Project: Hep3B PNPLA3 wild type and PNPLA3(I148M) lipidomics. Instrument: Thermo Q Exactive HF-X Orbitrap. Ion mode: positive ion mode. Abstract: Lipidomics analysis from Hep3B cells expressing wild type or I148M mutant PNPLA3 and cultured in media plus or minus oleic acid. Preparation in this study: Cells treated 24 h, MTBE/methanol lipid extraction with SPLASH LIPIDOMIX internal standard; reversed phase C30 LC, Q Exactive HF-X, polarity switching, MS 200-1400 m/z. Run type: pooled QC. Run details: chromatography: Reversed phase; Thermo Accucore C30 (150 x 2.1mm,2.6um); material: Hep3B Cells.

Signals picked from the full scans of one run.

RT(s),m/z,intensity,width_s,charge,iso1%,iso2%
126,790.588,6.1e5,58,1,49,-
128,326.378,5.0e6,13,1,25,3
130,330.336,8.5e5,11,1,24,-
134,339.289,1.3e6,8,1,23,-
135,302.305,1.5e6,12,1,21,-
135,508.340,8.0e5,11,1,29,6
140,546.355,6.0e5,17,1,35,-
146,402.358,1.0e6,5,1,25,-
147,482.405,1.8e6,62,-,-,-
148,688.520,1.2e6,20,1,35,11
149,350.326,9.3e5,22,1,27,-
150,400.342,4.4e6,8,1,26,4
150,644.494,1.6e6,16,1,40,8
150,394.352,6.4e5,32,1,25,-
150,438.379,1.0e6,41,-,-,-
152,600.468,2.3e6,16,1,32,-
152,311.255,7.5e5,20,1,20,-
153,556.442,2.8e6,16,1,31,9
153,534.295,6.5e5,8,1,24,-
154,716.551,9.0e5,52,-,-,-
155,518.321,7.0e6,8,1,30,6
155,512.415,3.7e6,15,1,32,-
155,429.261,8.2e5,7,1,28,-
155,499.586,7.9e5,5,-,-,-
155,493.124,7.8e5,5,-,-,-
157,313.273,7.9e5,7,-,-,-
157,476.275,6.6e5,6,1,24,-
158,468.389,3.5e6,14,1,28,5
160,424.363,2.5e6,13,1,25,50
160,407.336,6.3e5,7,-,-,-
161,275.277,6.0e5,285,-,-,-
162,628.499,1.2e6,87,1,44,15
162,492.389,6.3e5,9,1,32,-
162,348.287,5.9e5,14,-,-,-
163,551.381,7.7e6,9,1,31,5
163,469.313,2.0e6,15,1,31,-
163,380.337,1.9e6,13,1,22,-
163,363.310,1.2e6,12,1,21,-
163,525.857,6.1e5,7,-,-,-
163,760.578,6.1e5,48,-,-,-
